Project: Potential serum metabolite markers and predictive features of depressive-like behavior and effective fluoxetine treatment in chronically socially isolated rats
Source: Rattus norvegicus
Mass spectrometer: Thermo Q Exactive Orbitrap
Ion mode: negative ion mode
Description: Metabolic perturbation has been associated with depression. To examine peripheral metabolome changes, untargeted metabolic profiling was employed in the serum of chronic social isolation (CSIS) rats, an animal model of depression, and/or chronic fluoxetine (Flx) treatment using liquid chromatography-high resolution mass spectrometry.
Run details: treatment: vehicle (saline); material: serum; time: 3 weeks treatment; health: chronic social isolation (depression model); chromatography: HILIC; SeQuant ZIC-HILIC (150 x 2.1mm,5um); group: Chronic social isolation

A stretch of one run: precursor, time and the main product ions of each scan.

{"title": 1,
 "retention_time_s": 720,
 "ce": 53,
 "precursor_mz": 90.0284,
 "data": [[50.561, 4], [58.880, 5], [69.842, 6], [73.527, 5], [90.028, 100]]}

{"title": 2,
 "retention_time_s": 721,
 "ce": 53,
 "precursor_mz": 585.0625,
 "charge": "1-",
 "data": [[55.987, 8], [56.926, 8], [91.974, 11], [127.052, 20], [145.063, 100], [167.045, 18], [188.044, 10], [349.024, 26], [446.783, 10]]}

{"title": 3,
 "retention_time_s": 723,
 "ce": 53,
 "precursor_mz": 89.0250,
 "data": [[71.014, 3], [87.010, 2], [89.025, 100]]}

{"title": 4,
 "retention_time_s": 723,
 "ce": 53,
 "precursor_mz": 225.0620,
 "data": [[78.919, 75], [86.978, 67], [89.026, 100], [141.040, 76], [179.056, 86], [189.849, 78]]}

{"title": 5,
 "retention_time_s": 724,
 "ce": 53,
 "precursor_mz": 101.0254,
 "data": [[59.014, 97], [67.099, 32], [73.030, 100], [84.046, 39], [101.025, 67]]}

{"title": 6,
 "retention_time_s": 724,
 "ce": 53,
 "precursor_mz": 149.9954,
 "data": [[51.358, 60], [55.941, 58], [73.095, 68], [96.735, 75], [149.995, 100]]}

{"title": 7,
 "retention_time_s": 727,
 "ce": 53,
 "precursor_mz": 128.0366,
 "data": [[53.269, 16], [60.490, 13], [117.190, 13], [128.037, 100]]}

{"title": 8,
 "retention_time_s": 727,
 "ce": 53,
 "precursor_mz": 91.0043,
 "data": [[58.844, 100]]}

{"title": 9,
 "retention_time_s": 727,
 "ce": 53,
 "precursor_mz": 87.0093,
 "data": [[53.140, 17], [55.630, 20], [87.009, 100]]}

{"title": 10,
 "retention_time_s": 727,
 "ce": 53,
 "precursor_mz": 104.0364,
 "data": [[52.905, 3], [72.009, 52], [74.025, 100], [89.899, 3], [104.036, 56]]}

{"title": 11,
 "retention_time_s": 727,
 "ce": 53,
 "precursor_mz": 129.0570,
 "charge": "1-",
 "data": [[58.688, 59], [77.066, 67], [93.405, 100], [120.578, 88]]}

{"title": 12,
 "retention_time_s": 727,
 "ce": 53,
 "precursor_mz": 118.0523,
 "data": [[72.009, 46], [74.025, 100], [77.032, 16], [118.053, 26]]}

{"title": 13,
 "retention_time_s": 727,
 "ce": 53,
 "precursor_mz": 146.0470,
 "data": [[102.057, 100], [128.036, 40], [128.056, 36], [146.047, 28]]}

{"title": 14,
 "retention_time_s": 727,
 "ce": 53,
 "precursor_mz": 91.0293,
 "data": [[56.578, 28], [71.377, 29], [71.539, 28], [91.030, 100]]}

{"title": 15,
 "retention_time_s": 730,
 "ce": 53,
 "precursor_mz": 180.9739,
 "data": [[57.976, 78], [69.005, 81], [71.110, 83], [77.504, 100], [80.515, 97], [116.160, 90], [134.281, 89]]}

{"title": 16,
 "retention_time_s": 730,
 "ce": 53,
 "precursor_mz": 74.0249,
 "data": [[58.525, 3], [74.025, 100]]}

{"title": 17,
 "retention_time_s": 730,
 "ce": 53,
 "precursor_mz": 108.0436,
 "data": [[64.971, 7], [75.013, 60], [77.029, 100], [108.043, 49]]}

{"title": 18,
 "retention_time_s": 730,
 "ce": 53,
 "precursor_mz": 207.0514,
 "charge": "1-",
 "data": [[55.139, 76], [60.515, 83], [181.601, 100]]}

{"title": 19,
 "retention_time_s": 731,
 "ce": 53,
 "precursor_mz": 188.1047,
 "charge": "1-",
 "data": [[64.029, 3], [91.973, 4], [103.126, 4], [127.846, 3], [145.099, 100], [154.085, 4]]}

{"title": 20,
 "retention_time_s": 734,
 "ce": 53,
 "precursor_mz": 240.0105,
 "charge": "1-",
 "data": [[61.853, 30], [78.618, 39], [80.260, 32], [80.286, 35], [90.792, 35], [104.037, 100], [128.070, 45], [135.480, 34], [157.497, 39]]}

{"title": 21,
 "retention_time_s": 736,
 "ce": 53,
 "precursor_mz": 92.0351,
 "data": [[50.827, 10], [53.431, 12], [53.618, 12], [56.580, 12], [61.962, 13], [63.421, 13], [64.888, 12], [68.625, 14], [87.508, 11], [92.035, 100]]}

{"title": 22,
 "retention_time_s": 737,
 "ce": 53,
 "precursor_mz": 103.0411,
 "data": [[50.027, 20], [57.034, 62], [59.014, 63], [71.984, 21], [73.030, 43], [74.025, 22], [103.041, 100]]}

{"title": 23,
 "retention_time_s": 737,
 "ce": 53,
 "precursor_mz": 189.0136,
 "data": [[61.988, 100], [104.036, 7], [119.940, 5], [146.103, 8]]}

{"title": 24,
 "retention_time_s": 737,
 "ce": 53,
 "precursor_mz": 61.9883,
 "data": [[50.896, 1], [61.988, 100]]}

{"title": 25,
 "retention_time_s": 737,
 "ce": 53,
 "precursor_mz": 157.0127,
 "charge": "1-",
 "data": [[51.905, 11], [60.989, 12], [89.025, 100], [102.026, 14]]}

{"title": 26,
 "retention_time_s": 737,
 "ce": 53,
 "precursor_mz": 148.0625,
 "data": [[63.588, 84], [65.468, 100], [68.050, 87], [85.136, 92], [99.066, 95], [109.661, 87]]}

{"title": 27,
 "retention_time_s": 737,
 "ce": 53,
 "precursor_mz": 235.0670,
 "data": [[56.520, 46], [61.222, 43], [74.025, 44], [76.700, 47], [78.302, 43], [82.150, 47], [82.596, 41], [85.213, 42], [100.699, 47], [104.036, 100], [108.044, 52], [127.506, 47], [137.784, 57]]}

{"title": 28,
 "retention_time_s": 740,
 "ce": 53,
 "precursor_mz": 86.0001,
 "data": [[52.346, 23], [71.602, 27], [73.981, 27], [78.130, 26], [86.000, 100]]}

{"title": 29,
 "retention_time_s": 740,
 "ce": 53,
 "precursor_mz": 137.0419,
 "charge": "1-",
 "data": [[74.024, 20], [92.048, 100], [93.036, 40], [119.019, 35], [119.031, 13], [137.042, 30]]}

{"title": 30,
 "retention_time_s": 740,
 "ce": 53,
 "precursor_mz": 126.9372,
 "data": [[52.203, 82], [63.155, 90], [66.287, 75], [73.910, 85], [82.946, 100]]}

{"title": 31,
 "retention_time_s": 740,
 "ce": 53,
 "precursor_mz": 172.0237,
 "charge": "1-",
 "data": [[61.988, 100], [62.958, 5], [91.973, 8], [96.120, 7], [99.009, 5], [145.045, 7]]}

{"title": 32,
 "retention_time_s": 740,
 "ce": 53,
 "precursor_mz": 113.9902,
 "data": [[64.586, 92], [65.498, 100], [66.634, 92], [96.988, 100]]}

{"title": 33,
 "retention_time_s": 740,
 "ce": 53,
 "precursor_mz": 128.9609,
 "data": [[56.493, 77], [59.535, 77], [100.892, 100]]}

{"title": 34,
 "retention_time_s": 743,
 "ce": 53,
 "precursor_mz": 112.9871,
 "data": [[68.996, 100], [84.991, 31], [85.030, 34], [91.975, 20]]}

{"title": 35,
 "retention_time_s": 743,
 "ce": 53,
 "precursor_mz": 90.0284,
 "data": [[50.051, 4], [51.775, 5], [59.267, 4], [60.307, 4], [61.723, 4], [65.395, 5], [73.657, 5], [90.028, 100]]}

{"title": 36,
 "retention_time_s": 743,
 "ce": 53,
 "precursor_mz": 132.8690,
 "data": [[55.039, 15], [80.897, 18], [88.030, 16], [132.869, 100]]}

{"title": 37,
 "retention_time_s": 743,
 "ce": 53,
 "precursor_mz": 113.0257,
 "data": [[68.996, 100], [80.916, 36], [85.030, 99], [113.026, 36]]}

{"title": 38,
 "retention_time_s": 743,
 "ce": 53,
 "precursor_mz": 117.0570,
 "data": [[71.050, 100], [79.110, 70], [117.057, 74]]}

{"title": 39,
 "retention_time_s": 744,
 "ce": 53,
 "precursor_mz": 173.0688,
 "data": [[69.541, 22], [78.551, 23], [131.047, 42], [138.470, 26], [154.948, 100]]}

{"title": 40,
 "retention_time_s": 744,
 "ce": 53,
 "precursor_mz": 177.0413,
 "data": [[51.560, 75], [52.074, 68], [71.684, 87], [90.522, 91], [90.545, 93], [91.974, 100], [103.893, 96], [114.525, 96], [136.484, 98]]}

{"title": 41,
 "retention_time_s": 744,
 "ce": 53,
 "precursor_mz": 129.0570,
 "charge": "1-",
 "data": [[70.030, 47], [85.066, 100], [95.992, 49], [113.037, 66], [114.021, 99]]}

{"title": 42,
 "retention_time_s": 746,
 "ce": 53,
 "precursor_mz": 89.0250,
 "data": [[71.014, 3], [87.010, 2], [89.025, 100]]}

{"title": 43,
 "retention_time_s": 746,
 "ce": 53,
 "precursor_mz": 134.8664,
 "data": [[72.993, 14], [75.009, 71], [90.032, 9], [105.143, 12], [134.867, 100]]}

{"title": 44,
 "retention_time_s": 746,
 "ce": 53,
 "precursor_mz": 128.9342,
 "data": [[52.017, 79], [53.180, 90], [53.317, 75], [55.708, 77], [59.686, 85], [84.943, 100], [116.816, 96]]}

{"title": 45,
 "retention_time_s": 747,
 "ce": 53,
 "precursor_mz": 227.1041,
 "data": [[66.035, 60], [76.982, 65], [132.910, 64], [168.073, 73], [227.105, 100]]}

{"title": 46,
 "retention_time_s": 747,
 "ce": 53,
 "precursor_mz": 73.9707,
 "data": [[53.225, 85], [57.793, 88], [71.034, 100], [73.971, 91]]}

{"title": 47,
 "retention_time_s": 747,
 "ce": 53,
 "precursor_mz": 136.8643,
 "data": [[58.006, 19], [92.048, 61], [93.036, 100], [114.085, 21], [119.019, 21], [136.864, 50]]}

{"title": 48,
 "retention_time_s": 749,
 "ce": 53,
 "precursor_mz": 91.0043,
 "data": [[51.426, 100], [54.331, 92]]}

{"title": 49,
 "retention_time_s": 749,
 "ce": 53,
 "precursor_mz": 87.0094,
 "data": [[87.005, 16], [87.009, 100]]}

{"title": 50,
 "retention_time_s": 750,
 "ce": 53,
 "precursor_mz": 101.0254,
 "data": [[59.014, 68], [71.014, 37], [73.030, 100], [82.049, 32]]}

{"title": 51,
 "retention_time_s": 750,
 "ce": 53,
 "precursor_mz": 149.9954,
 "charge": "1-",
 "data": [[52.666, 43], [55.493, 35], [67.492, 39], [74.255, 33], [93.463, 37], [106.006, 50], [149.996, 100]]}

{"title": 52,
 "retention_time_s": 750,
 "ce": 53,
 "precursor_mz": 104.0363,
 "data": [[72.009, 88], [74.025, 100], [91.973, 28], [104.036, 72]]}

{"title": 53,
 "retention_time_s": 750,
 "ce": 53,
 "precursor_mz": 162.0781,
 "data": [[57.680, 35], [60.531, 33], [60.804, 33], [83.773, 33], [85.564, 31], [89.202, 33], [106.668, 32], [162.078, 100]]}

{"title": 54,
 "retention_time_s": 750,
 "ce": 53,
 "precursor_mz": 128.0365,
 "data": [[57.421, 50], [58.722, 57], [73.076, 61], [75.205, 56], [91.104, 60], [119.781, 57], [128.037, 100]]}

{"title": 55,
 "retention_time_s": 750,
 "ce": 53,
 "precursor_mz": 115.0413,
 "data": [[59.137, 100], [64.788, 93], [80.741, 95]]}

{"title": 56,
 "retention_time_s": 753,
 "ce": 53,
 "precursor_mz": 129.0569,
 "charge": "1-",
 "data": [[51.081, 83], [51.491, 76], [51.970, 79], [63.615, 78], [89.428, 100]]}

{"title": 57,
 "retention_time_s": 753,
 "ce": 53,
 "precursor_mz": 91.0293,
 "data": [[62.807, 24], [64.846, 24], [67.667, 22], [70.290, 24], [70.842, 22], [91.029, 100]]}

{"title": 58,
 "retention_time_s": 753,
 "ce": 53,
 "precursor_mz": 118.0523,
 "data": [[63.999, 39], [72.009, 71], [74.025, 100], [84.956, 39], [91.975, 62]]}

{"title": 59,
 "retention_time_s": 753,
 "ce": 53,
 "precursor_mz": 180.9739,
 "data": [[69.012, 99], [77.885, 80], [78.010, 84], [81.881, 100]]}

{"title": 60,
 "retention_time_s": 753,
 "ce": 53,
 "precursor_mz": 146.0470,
 "data": [[93.729, 39], [96.609, 40], [102.057, 100], [102.692, 40], [114.938, 38], [117.333, 36]]}

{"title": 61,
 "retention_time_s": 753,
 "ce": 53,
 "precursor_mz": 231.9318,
 "data": [[55.008, 68], [58.348, 76], [86.657, 93], [103.718, 79], [110.404, 83], [162.908, 91], [171.194, 100]]}

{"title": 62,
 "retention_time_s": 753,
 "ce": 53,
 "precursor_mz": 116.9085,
 "data": [[71.050, 75], [71.413, 54], [99.927, 100]]}

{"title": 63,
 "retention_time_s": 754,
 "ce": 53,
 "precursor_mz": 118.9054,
 "data": [[54.377, 82], [62.536, 100], [78.147, 85], [95.139, 98], [109.965, 97]]}

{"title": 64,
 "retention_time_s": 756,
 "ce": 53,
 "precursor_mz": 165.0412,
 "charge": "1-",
 "data": [[53.508, 23], [59.802, 22], [64.919, 22], [75.009, 100], [106.176, 26], [130.771, 25], [133.741, 26], [144.222, 26], [165.041, 40]]}

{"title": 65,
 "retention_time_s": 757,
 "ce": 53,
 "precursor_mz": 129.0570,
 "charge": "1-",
 "data": [[62.976, 49], [73.918, 55], [75.076, 62], [85.066, 100], [92.923, 73]]}

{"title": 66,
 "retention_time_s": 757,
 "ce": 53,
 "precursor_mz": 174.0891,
 "data": [[61.988, 100], [89.025, 4], [99.079, 4], [126.029, 3], [131.084, 49]]}

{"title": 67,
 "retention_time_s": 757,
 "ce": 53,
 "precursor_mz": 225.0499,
 "data": [[79.931, 30], [91.974, 47], [138.045, 41], [225.051, 100]]}

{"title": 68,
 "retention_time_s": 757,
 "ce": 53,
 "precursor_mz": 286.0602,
 "data": [[75.067, 15], [79.958, 100], [124.009, 85], [126.883, 16], [204.073, 15]]}

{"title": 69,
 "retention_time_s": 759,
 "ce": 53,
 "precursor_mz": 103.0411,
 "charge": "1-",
 "data": [[57.034, 84], [59.014, 100], [70.058, 24], [73.030, 49], [103.041, 90]]}

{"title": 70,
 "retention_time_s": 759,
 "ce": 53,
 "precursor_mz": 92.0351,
 "data": [[87.939, 12], [92.035, 100]]}

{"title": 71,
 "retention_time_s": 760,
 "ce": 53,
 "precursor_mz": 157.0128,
 "data": [[55.834, 11], [58.734, 11], [67.723, 11], [74.142, 11], [75.074, 11], [89.025, 100], [132.065, 14], [147.725, 12]]}

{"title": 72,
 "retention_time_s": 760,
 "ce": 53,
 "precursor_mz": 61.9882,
 "data": [[61.988, 100]]}

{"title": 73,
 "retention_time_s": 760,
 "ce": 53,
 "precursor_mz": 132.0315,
 "data": [[71.014, 33], [88.041, 100], [113.096, 28], [132.031, 46]]}

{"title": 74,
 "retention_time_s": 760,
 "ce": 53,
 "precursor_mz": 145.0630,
 "data": [[59.949, 80], [62.882, 73], [90.795, 91], [93.582, 90], [114.668, 100], [130.066, 84], [130.737, 89]]}

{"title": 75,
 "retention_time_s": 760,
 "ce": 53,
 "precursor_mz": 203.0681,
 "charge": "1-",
 "data": [[58.250, 74], [58.759, 84], [58.784, 72], [59.062, 70], [61.516, 72], [131.940, 100], [183.256, 91]]}

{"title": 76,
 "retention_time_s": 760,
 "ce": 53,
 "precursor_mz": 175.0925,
 "data": [[77.003, 14], [91.973, 14], [125.840, 12], [131.084, 26], [132.088, 100]]}

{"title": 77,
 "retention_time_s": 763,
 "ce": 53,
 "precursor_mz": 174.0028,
 "data": [[131.084, 100]]}

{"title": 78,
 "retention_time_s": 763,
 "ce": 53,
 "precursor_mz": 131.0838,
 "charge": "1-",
 "data": [[88.041, 100], [91.977, 31], [97.933, 25], [103.950, 21], [115.005, 26]]}

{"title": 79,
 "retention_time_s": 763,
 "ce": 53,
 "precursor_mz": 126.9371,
 "data": [[67.097, 56], [72.986, 53], [82.947, 100], [123.007, 52]]}

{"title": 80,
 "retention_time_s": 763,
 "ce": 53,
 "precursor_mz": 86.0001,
 "data": [[61.051, 25], [66.697, 26], [78.202, 26], [82.341, 24], [86.000, 100]]}

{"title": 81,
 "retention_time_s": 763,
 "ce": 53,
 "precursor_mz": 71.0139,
 "data": [[63.046, 41], [71.014, 100]]}

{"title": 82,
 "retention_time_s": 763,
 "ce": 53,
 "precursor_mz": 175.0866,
 "data": [[51.009, 2], [77.888, 2], [84.869, 3], [108.851, 3], [131.046, 2], [131.084, 26], [132.088, 100]]}

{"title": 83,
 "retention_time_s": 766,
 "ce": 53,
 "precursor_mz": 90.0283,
 "data": [[50.013, 4], [53.393, 4], [59.657, 4], [62.538, 4], [64.577, 4], [90.029, 100]]}

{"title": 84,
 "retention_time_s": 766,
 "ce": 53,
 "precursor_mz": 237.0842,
 "data": [[51.529, 16], [61.988, 100], [91.975, 35], [97.987, 17], [102.778, 18], [123.313, 19], [134.333, 19]]}

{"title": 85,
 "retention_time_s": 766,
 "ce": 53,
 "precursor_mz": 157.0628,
 "data": [[89.025, 100], [114.058, 42], [119.939, 42], [146.005, 48]]}

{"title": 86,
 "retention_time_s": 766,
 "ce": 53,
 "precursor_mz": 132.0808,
 "data": [[88.041, 100], [91.973, 48]]}

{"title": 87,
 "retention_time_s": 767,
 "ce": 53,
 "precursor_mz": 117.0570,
 "data": [[73.030, 89], [81.928, 45], [99.927, 67], [117.057, 100]]}

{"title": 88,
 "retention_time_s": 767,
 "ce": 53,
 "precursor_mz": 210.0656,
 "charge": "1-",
 "data": [[50.145, 62], [67.331, 70], [67.499, 52], [131.084, 100]]}

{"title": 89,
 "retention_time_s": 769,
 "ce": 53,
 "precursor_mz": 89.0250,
 "data": [[71.014, 3], [87.009, 2], [89.025, 100]]}

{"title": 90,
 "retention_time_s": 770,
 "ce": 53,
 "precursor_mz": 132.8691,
 "data": [[55.735, 16], [59.274, 18], [60.634, 20], [96.854, 24], [132.869, 100]]}

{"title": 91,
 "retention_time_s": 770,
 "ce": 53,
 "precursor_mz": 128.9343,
 "data": [[55.055, 80], [57.434, 78], [59.595, 100], [59.626, 75], [60.353, 90], [77.321, 88], [89.891, 85]]}
